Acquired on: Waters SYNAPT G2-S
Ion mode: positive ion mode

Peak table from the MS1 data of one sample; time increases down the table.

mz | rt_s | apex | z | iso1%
185.0420 | 725 | 5.2e3 | - | -
686.1997 | 725 | 3.4e3 | 1 | 64
807.3793 | 725 | 2.9e3 | - | -
276.1443 | 725 | 2.5e3 | - | -
786.3818 | 725 | 2.1e3 | - | -
234.9974 | 729 | 1.0e4 | - | -
684.2003 | 729 | 7.9e3 | - | -
758.2171 | 729 | 7.8e3 | - | -
242.6418 | 729 | 5.2e3 | - | -
740.3541 | 729 | 4.3e3 | - | -
240.2320 | 729 | 3.9e3 | - | -
255.1334 | 729 | 3.1e3 | - | -
230.0957 | 729 | 2.9e3 | - | -
186.1059 | 729 | 2.6e3 | - | -
787.3756 | 729 | 1.7e3 | - | -
317.1927 | 734 | 9.1e3 | - | -
680.2010 | 734 | 8.6e3 | - | -
748.1203 | 734 | 5.7e3 | - | -
381.0777 | 734 | 3.2e3 | - | -
156.0771 | 734 | 2.8e3 | - | -
797.3719 | 734 | 2.4e3 | - | -
778.3844 | 734 | 2.0e3 | - | -
770.3709 | 734 | 1.8e3 | - | -
840.3915 | 738 | 7.8e3 | - | -
108.0447 | 738 | 5.4e3 | - | -
845.4085 | 738 | 4.4e3 | - | -
834.4070 | 738 | 2.4e3 | - | -
846.4286 | 738 | 1.9e3 | - | -
109.0288 | 743 | 8.7e3 | - | -
816.2361 | 743 | 8.2e3 | - | -
467.1354 | 743 | 6.9e3 | - | -
175.1192 | 743 | 3.6e3 | - | -
798.3826 | 743 | 2.2e3 | - | -
806.3824 | 743 | 2.1e3 | - | -
832.3965 | 743 | 2.0e3 | - | -
746.3839 | 743 | 1.8e3 | - | -
611.1824 | 743 | 1.6e3 | - | -
129.1025 | 746 | 6.4e3 | - | -
832.2364 | 746 | 5.3e3 | - | -
618.1204 | 746 | 5.2e3 | - | -
